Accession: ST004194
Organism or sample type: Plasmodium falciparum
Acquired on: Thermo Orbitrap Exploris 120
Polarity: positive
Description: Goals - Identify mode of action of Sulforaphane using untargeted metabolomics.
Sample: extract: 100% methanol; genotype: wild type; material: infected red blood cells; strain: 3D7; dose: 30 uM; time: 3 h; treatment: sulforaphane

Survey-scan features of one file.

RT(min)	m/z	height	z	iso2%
9.29	127.050	2.8e5	-	-
9.29	838.561	2.5e5	-	-
9.29	178.123	2.4e5	-	-
9.31	213.095	5.0e5	-	-
9.31	340.273	4.9e5	2	-
9.31	679.542	3.5e5	-	-
9.31	855.727	2.8e5	-	-
9.31	227.182	2.6e5	-	-
9.32	340.248	5.7e5	-	-
9.32	453.316	3.2e5	-	-
9.32	244.093	3.1e5	-	-
9.32	218.114	2.9e5	-	-
9.34	213.123	8.7e5	-	-
9.34	146.980	7.6e5	-	-
9.34	100.112	6.8e5	-	-
9.34	315.159	2.7e5	-	-
9.35	227.114	1.7e6	-	-
9.35	469.142	1.0e6	1	-
9.35	246.091	7.4e5	-	-
9.35	950.599	4.5e5	-	-
9.35	469.339	3.2e5	-	-
9.37	684.783	3.9e5	-	-
9.39	84.081	2.1e6	-	-
9.39	227.677	1.2e6	-	-
9.39	204.087	9.6e5	-	-
9.39	950.823	5.9e5	-	-
9.39	192.123	5.0e5	-	-
9.39	684.883	4.6e5	-	-
9.39	211.180	4.5e5	-	-
9.39	186.076	4.3e5	-	-
9.39	244.079	3.8e5	-	-
9.40	349.767	6.4e5	-	-
9.40	684.482	6.4e5	-	-
9.40	647.173	4.5e5	-	-
9.40	227.168	3.4e5	-	-
9.40	285.743	2.8e5	-	-
9.42	229.182	3.0e5	-	-
9.43	130.089	3.4e5	-	-
9.43	556.237	3.0e5	-	-
9.45	84.081	2.4e6	-	-
9.45	745.256	8.8e5	1	-
9.45	198.089	8.7e5	-	-
9.45	209.165	6.4e5	-	-
9.45	950.933	6.0e5	-	-
9.45	356.254	5.9e5	1	-
9.45	502.312	4.9e5	-	-
9.45	582.423	3.8e5	-	-
9.45	351.176	3.6e5	-	-
9.45	384.180	3.5e5	-	-
9.45	566.428	2.8e5	-	-
9.45	202.217	2.6e5	-	-
9.45	381.123	2.5e5	-	-
9.46	253.130	8.1e5	-	-
9.46	222.112	7.4e5	-	-
9.46	424.186	6.2e5	-	-
9.46	760.200	4.3e5	-	-
9.46	278.123	2.8e5	-	-
9.48	130.089	2.9e5	-	-
9.49	176.128	2.0e6	1	-
9.49	497.337	4.4e5	-	-
9.49	130.083	3.0e5	-	-
9.51	357.213	2.5e5	-	-
9.52	760.538	8.1e5	-	-
9.52	213.095	7.9e5	-	-
9.52	684.383	4.3e5	-	-
9.52	100.076	3.8e5	-	-
9.52	453.317	3.3e5	-	-
9.52	340.241	3.0e5	-	-
9.52	434.207	2.6e5	-	-
9.52	257.150	2.5e5	-	-
9.54	247.129	2.0e6	1	-
9.54	506.225	8.7e5	-	-
9.54	194.085	7.7e5	-	-
9.54	146.081	6.1e5	-	-
9.54	227.183	3.5e5	-	-
9.54	229.182	3.2e5	-	-
9.54	464.218	2.7e5	-	-
9.54	231.170	2.6e5	-	-
9.55	571.309	6.7e5	1	-
9.55	445.165	6.7e5	-	-
9.55	679.550	5.0e5	-	-
9.55	472.251	4.4e5	-	-
9.55	235.080	3.6e5	-	-
9.55	717.313	3.1e5	-	-
9.55	763.604	3.0e5	-	-
9.55	950.599	2.9e5	-	-
9.55	220.635	2.7e5	-	-
9.57	453.360	8.0e5	-	-
9.57	855.224	4.3e5	-	-
9.58	614.181	3.6e5	-	-
9.58	860.858	3.4e5	2	-
9.58	342.265	2.8e5	-	-
9.60	413.790	5.8e5	-	-
9.60	331.254	3.9e5	-	-
9.60	570.423	3.1e5	-	-
9.61	951.044	6.0e5	-	-
9.61	633.263	4.9e5	-	-
9.61	189.123	3.9e5	-	-
9.61	500.297	3.6e5	-	-
9.61	223.075	2.8e5	-	-
9.61	216.123	2.6e5	-	-
9.63	301.151	4.7e5	-	-
9.63	329.174	2.7e5	-	-
9.63	512.239	2.5e5	-	-
9.64	733.256	1.3e6	1	14
9.64	428.178	1.0e6	1	-
9.64	212.088	7.9e5	-	-
9.66	73.084	6.0e5	-	-
9.66	212.103	5.5e5	-	-
9.67	274.092	8.8e5	-	-
9.67	345.094	7.1e5	-	-
9.67	212.090	6.5e5	-	-
9.67	227.168	3.4e5	-	-
9.67	243.170	2.8e5	-	-
9.69	278.117	1.8e6	-	-
9.69	152.057	1.3e6	-	-
9.69	950.710	3.7e5	-	-
9.69	951.156	3.2e5	-	-
9.70	147.113	3.3e5	-	-
9.70	369.239	2.7e5	-	-
9.72	684.281	3.5e5	-	-
9.73	116.068	1.3e6	-	-
9.73	194.117	1.0e6	-	-
9.73	245.186	8.5e5	-	-
9.73	149.128	7.9e5	-	-
9.73	244.129	5.5e5	-	-
9.73	446.323	2.6e5	-	-
9.73	476.374	2.5e5	-	-
9.75	340.246	6.2e5	-	-
9.75	160.097	5.7e5	-	-
9.75	855.224	3.4e5	-	-
9.75	474.104	3.3e5	-	-
9.75	331.254	3.2e5	-	-
9.75	555.179	2.5e5	-	-
9.77	342.239	7.4e5	-	-
9.77	370.172	3.4e5	-	-
9.77	252.144	3.0e5	-	-
9.78	501.114	2.3e6	1	-
9.78	488.297	4.0e5	-	-
9.78	267.120	3.9e5	-	-
9.78	481.246	3.1e5	2	-
9.78	542.141	3.1e5	-	-
9.78	498.281	3.1e5	-	-
9.78	227.169	2.9e5	-	-
9.80	731.240	1.7e6	1	12
9.80	513.126	5.6e5	-	-
9.80	227.183	3.1e5	-	-
9.80	257.067	3.1e5	-	-
9.80	466.189	2.6e5	-	-
9.81	173.092	6.3e5	-	-
9.81	116.074	5.9e5	-	-
9.81	248.648	2.6e5	-	-
9.83	446.261	8.1e5	1	-
9.83	225.132	5.2e5	-	-
9.83	371.265	4.5e5	-	-
9.83	503.110	3.8e5	-	-
9.83	231.134	3.6e5	-	-
9.84	760.537	8.3e5	-	-
9.84	223.634	7.0e5	2	-
9.86	170.092	7.9e5	-	-
9.86	951.156	3.0e5	-	-
9.86	322.107	2.7e5	-	-
9.87	227.169	2.8e5	-	-
9.87	245.113	2.7e5	-	-
9.89	247.058	4.7e5	-	-
9.89	191.103	3.4e5	-	-
9.90	256.082	9.7e5	-	-
9.90	389.255	4.9e5	-	-
9.90	428.276	3.7e5	-	-
9.90	950.821	3.3e5	-	-
9.90	170.140	2.5e5	-	-
9.90	680.477	2.5e5	-	-
9.92	352.147	4.9e5	-	-
9.92	703.500	4.2e5	-	-
9.92	229.182	3.6e5	-	-
9.92	248.113	2.6e5	-	-
9.93	418.291	9.4e5	-	-
9.93	717.467	3.1e5	-	-
9.95	200.176	2.4e6	1	-
9.96	182.081	2.1e6	-	-
9.96	453.327	9.4e5	-	-
9.96	684.582	6.0e5	-	-
9.96	340.273	5.8e5	2	-
9.96	679.550	4.4e5	-	-
9.96	684.383	4.0e5	-	-
9.98	275.160	1.1e6	-	-
9.98	725.573	9.8e5	-	-
9.98	684.783	3.4e5	-	-
9.98	344.291	2.6e5	-	-
9.99	846.384	2.7e5	-	-
10.01	104.071	2.6e6	-	-
10.01	366.133	1.5e6	1	-
10.01	538.218	1.2e6	-	-
10.01	203.103	6.2e5	-	-
10.01	227.168	4.2e5	-	-
10.01	453.370	3.6e5	-	-
10.01	192.087	3.3e5	-	-
10.03	453.323	9.0e5	-	-
10.03	340.246	7.9e5	2	-
10.03	349.118	4.1e5	-	-
